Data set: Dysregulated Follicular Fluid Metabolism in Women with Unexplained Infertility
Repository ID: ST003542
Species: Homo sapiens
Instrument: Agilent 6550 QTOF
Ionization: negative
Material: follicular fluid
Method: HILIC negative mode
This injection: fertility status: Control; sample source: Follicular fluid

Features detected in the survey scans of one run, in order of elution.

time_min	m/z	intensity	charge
12.63	357.0800	3.8e2	-
12.64	169.0131	2.1e3	-
12.64	562.1148	9.2e2	-
12.64	482.1506	4.5e2	-
12.64	547.0674	3.9e2	-
12.66	128.0061	5.8e2	-
12.66	330.9109	4.5e2	-
12.66	442.1878	3.8e2	-
12.66	385.0981	3.8e2	-
12.66	354.1403	3.4e2	-
12.66	516.0410	3.4e2	-
12.68	453.0638	3.8e2	-
12.68	442.5627	3.8e2	-
12.71	288.0585	8.7e2	-
12.77	391.0872	7.2e2	-
12.77	275.0443	5.6e2	-
12.77	192.9574	3.8e2	-
12.81	158.9739	4.5e2	-
12.81	503.0646	3.7e2	-
12.83	149.0404	1.8e3	-
12.83	254.0364	7.3e2	-
12.83	207.0342	5.1e2	-
12.83	391.0977	5.1e2	-
12.83	297.0805	4.0e2	-
12.83	426.0824	3.9e2	-
12.84	147.0239	6.9e2	-
12.84	297.0924	4.1e2	-
12.86	273.0288	4.8e2	-
12.86	251.0717	4.1e2	-
12.86	103.9163	4.0e2	-
12.86	182.8759	3.9e2	-
12.89	154.0569	5.3e2	-
12.89	109.0258	4.7e2	-
12.89	301.9425	3.8e2	-
12.95	215.0234	9.9e2	-
12.95	297.0227	7.9e2	-
12.95	350.1116	4.8e2	-
12.95	518.0526	4.5e2	-
12.95	221.8980	4.4e2	-
13.00	529.2371	4.6e2	-
13.01	128.0063	8.5e2	-
13.01	277.0469	6.5e2	-
13.01	445.0581	6.5e2	-
13.01	174.0527	5.8e2	-
13.01	332.0670	5.2e2	-
13.01	306.0571	5.0e2	-
13.01	357.0792	4.9e2	-
13.01	234.9117	4.8e2	-
13.03	245.0887	6.6e2	-
13.03	147.0044	6.1e2	-
13.03	175.8338	6.1e2	-
13.03	431.1642	5.2e2	-
13.03	334.1344	3.9e2	-
13.05	238.0454	6.1e2	-
13.05	442.0952	5.6e2	-
13.05	257.9186	5.0e2	-
13.05	442.1912	4.7e2	-
13.08	338.0792	1.0e3	-
13.08	289.0618	5.8e2	-
13.08	414.1019	5.4e2	-
13.08	232.9192	5.1e2	-
13.08	207.0306	4.8e2	-
13.08	118.8951	4.2e2	-
13.08	378.0843	3.7e2	-
13.08	256.0512	3.6e2	-
13.14	379.0750	7.6e2	-
13.14	231.9252	7.3e2	-
13.14	350.1097	5.4e2	-
13.14	489.1497	4.9e2	-
13.14	518.0571	4.7e2	-
13.14	339.0824	4.2e2	-
13.18	275.0460	8.0e2	-
13.18	395.0896	4.5e2	-
13.18	442.5595	3.8e2	-
13.18	451.5621	3.4e2	-
13.20	191.0143	1.3e3	-
13.20	170.8283	8.4e2	-
13.20	151.0210	5.6e2	-
13.22	305.0601	5.7e2	-
13.22	573.2549	5.0e2	-
13.22	431.1085	4.9e2	-
13.22	297.0732	3.9e2	-
13.23	335.1212	5.7e2	-
13.23	351.0831	5.2e2	-
13.23	436.5621	4.3e2	-
13.23	138.0161	3.9e2	-
13.25	177.0350	1.3e3	-
13.25	367.0531	8.5e2	-
13.25	261.8857	5.6e2	-
13.25	414.1329	4.9e2	-
13.25	298.0259	4.2e2	-
13.25	158.9749	4.1e2	-
13.31	459.1583	1.0e3	-
13.31	321.0703	5.8e2	-
13.31	473.1700	3.7e2	-
13.36	172.0302	9.9e2	-
13.36	299.9446	8.6e2	-
13.36	473.0618	5.0e2	-
13.36	279.0298	4.0e2	-
13.36	132.0250	3.7e2	-
13.36	256.0544	3.6e2	-
13.37	196.8699	8.6e2	-
13.37	443.0887	7.7e2	-
13.37	208.9287	7.1e2	-
13.37	330.0714	3.6e2	-
13.39	177.0182	1.5e3	-
13.39	558.1897	5.3e2	-
13.39	332.0655	5.0e2	-
13.39	318.0844	4.6e2	-
13.39	263.1006	4.3e2	-
13.39	401.0700	3.7e2	-
13.39	369.0863	3.6e2	-
13.41	193.0471	1.3e3	-
13.41	208.9246	9.4e2	-
13.41	430.1300	7.1e2	-
13.41	465.5614	4.0e2	-
13.41	170.8415	3.7e2	-
13.42	509.5489	9.0e2	-
13.42	215.0187	6.6e2	-
13.42	316.0558	6.3e2	-
13.42	245.0910	5.1e2	-
13.42	250.0680	4.7e2	-
13.42	321.0650	4.6e2	-
13.42	396.0997	4.4e2	-
13.42	256.0512	3.8e2	-
13.42	263.0492	3.8e2	-
13.42	224.8331	3.6e2	-
13.42	360.0921	3.6e2	-
13.44	350.1133	5.3e2	-
13.44	414.1004	5.2e2	-
13.49	275.0446	9.2e2	-
13.49	502.1994	5.0e2	-
13.49	305.0532	4.4e2	-
13.49	150.8855	4.2e2	-
13.49	301.9429	3.9e2	-
13.54	400.1209	8.8e2	-
13.54	402.1316	7.4e2	-
13.54	126.9001	5.4e2	-
13.54	146.8620	3.8e2	-
13.56	390.1156	7.6e2	-
13.56	573.2563	6.7e2	-
13.56	371.0955	6.3e2	-
13.56	391.0891	6.0e2	-
13.56	461.1558	5.2e2	-
13.56	424.0793	4.1e2	-
13.56	293.1700	3.6e2	-
13.58	396.1055	5.2e2	-
13.58	395.0904	4.7e2	-
13.58	419.1147	4.7e2	-
13.58	309.0408	4.5e2	-
13.58	433.1650	4.1e2	-
13.59	251.0299	8.4e2	-
13.59	530.1959	6.3e2	-
13.59	287.0648	5.8e2	-
13.59	157.8575	5.5e2	-
13.59	431.1651	5.3e2	-
13.59	342.0177	5.2e2	-
13.59	330.9116	5.1e2	-
13.59	192.0547	4.7e2	-
13.59	238.0419	3.9e2	-
13.59	451.5697	3.8e2	-
13.59	426.0852	3.4e2	-
13.61	436.0636	8.9e2	-
13.61	245.0901	5.3e2	-
13.61	495.5523	5.2e2	-
13.61	442.5641	3.6e2	-
13.68	331.1004	1.0e3	-
13.68	210.9267	7.7e2	-
13.68	350.1168	5.0e2	-
13.68	179.8363	4.1e2	-
13.68	291.0259	3.7e2	-
13.73	187.9361	9.2e2	-
13.73	254.0381	8.8e2	-
13.73	361.0918	8.2e2	-
13.73	192.0497	6.7e2	-
13.73	414.1373	6.6e2	-
13.73	220.0585	6.1e2	-
13.73	159.0073	5.7e2	-
13.73	250.0689	4.9e2	-
13.73	343.1023	4.0e2	-
13.73	360.0955	3.7e2	-
13.75	306.0598	6.0e2	-
13.75	431.1180	5.7e2	-
13.75	174.0501	4.7e2	-
13.75	335.1140	4.4e2	-
13.75	164.9236	4.3e2	-
13.75	488.1574	4.1e2	-
13.75	316.0500	3.9e2	-
13.75	349.0785	3.9e2	-
13.75	457.1785	3.6e2	-
13.77	333.0537	7.9e2	-
13.77	289.0619	6.9e2	-
13.77	297.0201	6.6e2	-
13.77	259.9140	4.2e2	-
13.78	287.0606	4.6e2	-
13.78	332.0683	4.1e2	-
13.78	485.1722	4.0e2	-
13.78	503.0739	3.5e2	-
13.80	359.0945	1.2e3	-
13.80	234.9139	5.7e2	-
13.80	617.2883	5.1e2	-
13.80	190.9940	4.8e2	-
13.80	529.2339	4.4e2	-
13.80	233.9971	3.5e2	-
13.82	319.0826	7.8e2	-
13.82	261.8853	6.7e2	-
13.82	317.0195	5.7e2	-
13.82	254.0174	4.7e2	-
13.82	433.1662	4.6e2	-
13.82	401.0700	4.1e2	-
13.82	356.9866	4.0e2	-
13.82	256.0537	4.0e2	-
13.87	390.1167	8.7e2	-
13.87	353.0522	6.8e2	-
13.87	414.1028	4.5e2	-
13.87	293.1685	3.5e2	-
13.92	359.0903	1.1e3	-
13.92	417.1184	9.5e2	-
13.92	137.0279	8.3e2	-
13.92	260.8094	7.0e2	-
13.92	473.0588	5.4e2	-
13.92	442.0966	5.3e2	-
13.92	263.8821	4.5e2	-
13.94	141.0619	3.7e2	-
13.95	442.0623	7.6e2	-
13.95	308.0917	6.4e2	-
13.95	237.0554	5.7e2	-
13.95	109.0259	4.9e2	-
13.95	309.0403	3.4e2	-
13.99	375.8912	6.3e2	-
13.99	164.9220	5.1e2	-
13.99	181.8321	4.9e2	-
13.99	433.0593	3.8e2	-
13.99	437.0733	3.3e2	-
14.01	177.0187	1.4e3	-
14.01	473.1650	6.6e2	-
14.01	215.0230	6.5e2	-
14.01	489.1502	6.0e2	-
14.01	351.0868	4.7e2	-
14.06	436.0610	6.7e2	-
14.06	305.0578	5.8e2	-
14.06	177.9001	4.6e2	-
14.06	671.0650	4.0e2	-
14.06	404.1352	3.4e2	-
14.11	362.1278	7.2e2	-
14.11	443.0840	6.7e2	-
14.11	147.0052	6.1e2	-
14.11	361.0875	5.8e2	-
14.11	277.0443	4.7e2	-
14.11	442.1907	3.9e2	-
14.13	290.0580	6.1e2	-
14.13	354.1379	3.5e2	-
14.13	238.9994	3.5e2	-
14.13	335.1091	3.4e2	-
14.15	208.9275	9.6e2	-
14.15	108.0412	7.9e2	-
14.15	324.0653	4.1e2	-
14.15	276.9254	3.9e2	-
14.15	145.0099	3.7e2	-
14.18	337.9176	1.1e3	-
14.18	275.0462	8.1e2	-
14.18	260.8068	5.6e2	-
14.18	474.1625	4.5e2	-
14.18	298.0288	3.7e2	-
14.20	177.0356	1.3e3	-
14.20	306.0655	6.9e2	-
14.20	573.2521	6.8e2	-
14.20	419.0734	4.3e2	-
14.20	502.1983	4.1e2	-
14.20	524.5552	3.7e2	-
14.25	191.0145	1.6e3	-
14.25	146.0201	8.6e2	-
14.25	176.9439	7.4e2	-
14.25	174.0524	6.5e2	-
14.25	350.1172	6.4e2	-
14.25	430.1305	5.5e2	-
14.25	335.1235	5.2e2	-
14.25	154.8641	4.7e2	-
14.25	426.0834	3.8e2	-
14.25	432.1253	3.8e2	-
14.29	375.0947	6.0e2	-
14.29	261.8845	5.0e2	-
14.29	130.9611	4.2e2	-
14.33	453.0659	4.9e2	-
14.33	332.0642	4.7e2	-
14.35	129.0150	7.0e2	-
14.35	179.8348	4.7e2	-
14.35	419.1169	4.6e2	-
14.35	277.0474	4.5e2	-
14.35	342.0170	3.7e2	-
14.36	277.0424	4.6e2	-
14.38	443.0907	9.0e2	-
14.38	171.0149	6.9e2	-
14.38	361.0918	5.9e2	-
14.38	350.1120	5.9e2	-
14.38	265.0876	5.1e2	-
14.38	260.8109	5.0e2	-
14.38	225.8295	4.6e2	-
14.38	488.1551	3.5e2	-
14.40	172.9529	6.2e2	-
14.40	402.1238	5.7e2	-
14.40	558.1924	4.7e2	-
14.40	273.0315	3.9e2	-
14.45	232.0554	6.4e2	-
14.45	395.0894	3.9e2	-
14.49	290.0739	1.1e3	-
14.49	208.9274	9.5e2	-
14.49	430.1234	3.7e2	-
14.53	256.0862	5.7e2	-
14.53	234.9819	5.2e2	-
14.53	330.9092	4.2e2	-
14.53	547.0670	3.9e2	-
14.55	145.0565	5.9e2	-
14.55	305.0607	4.5e2	-
14.58	377.0795	1.2e3	-
14.58	267.0635	9.4e2	-
14.58	650.0654	4.5e2	-
14.64	391.0899	6.4e2	-
14.68	231.9248	5.9e2	-
14.72	177.8993	4.2e2	-
14.72	172.9492	4.0e2	-
14.72	311.1598	3.8e2	-
14.73	509.5514	7.8e2	-
14.73	129.0155	7.0e2	-
14.73	245.0322	5.0e2	-
14.73	371.0996	4.3e2	-
14.75	450.0588	5.6e2	-
14.75	275.0993	4.5e2	-
14.75	255.2261	4.0e2	-
14.75	272.0828	4.0e2	-
14.75	360.0987	3.6e2	-
14.75	256.0506	3.6e2	-
14.80	289.0621	5.5e2	-
14.80	232.9204	5.4e2	-
14.80	317.0204	5.0e2	-
14.80	174.0477	4.7e2	-
14.80	159.0076	4.3e2	-
14.80	401.0697	4.3e2	-
14.80	233.9981	4.1e2	-
14.80	442.1935	3.6e2	-
14.80	309.1664	3.4e2	-
14.85	190.9942	5.9e2	-
14.85	298.0240	4.7e2	-
14.85	433.0595	3.5e2	-
14.85	419.1195	3.4e2	-
14.88	275.0453	7.4e2	-
14.88	436.0620	6.3e2	-
14.90	193.0427	9.0e2	-
14.92	220.0594	5.5e2	-
14.92	395.0914	4.5e2	-
14.92	317.0153	4.1e2	-
14.92	255.0100	4.0e2	-
14.92	154.8627	3.8e2	-
14.93	208.9079	5.5e2	-
14.93	524.5587	4.7e2	-
14.93	245.0905	4.5e2	-
14.93	154.8662	4.1e2	-
14.93	485.1726	3.5e2	-
14.95	173.8367	7.4e2	-
14.95	451.5704	5.6e2	-
14.95	414.1015	5.4e2	-
14.95	171.0096	4.6e2	-
14.95	436.5626	3.3e2	-
15.00	573.2596	8.4e2	-
15.00	189.0173	8.0e2	-
15.00	442.0964	6.3e2	-
15.00	177.8998	4.8e2	-
15.00	431.1633	4.6e2	-
15.00	231.9227	4.6e2	-
15.00	263.1000	3.6e2	-
15.06	442.0656	6.1e2	-
15.06	361.0959	5.4e2	-
15.06	343.1015	4.8e2	-
15.06	473.1649	4.1e2	-
15.06	335.1224	4.0e2	-
15.06	229.1138	3.7e2	-
15.07	137.0291	7.5e2	-
15.07	430.1300	6.4e2	-
15.07	333.0998	3.5e2	-
15.09	351.0866	6.5e2	-
15.09	529.2382	6.1e2	-
15.09	430.1253	5.3e2	-
15.09	419.1122	4.0e2	-
15.09	360.0924	3.9e2	-
15.11	212.9634	9.3e2	-
15.11	129.0133	6.7e2	-
15.11	187.0672	5.2e2	-
15.11	295.0241	4.2e2	-
15.11	378.0869	3.9e2	-
15.11	354.1384	3.4e2	-
15.12	359.0878	9.7e2	-
15.12	273.0309	5.8e2	-
15.12	275.0415	5.1e2	-
15.12	402.1232	4.8e2	-
15.12	442.5640	4.5e2	-
15.14	191.0131	1.6e3	-
15.14	196.0476	1.1e3	-
15.14	299.0171	5.3e2	-
15.14	289.0652	5.1e2	-
15.14	558.1879	5.0e2	-
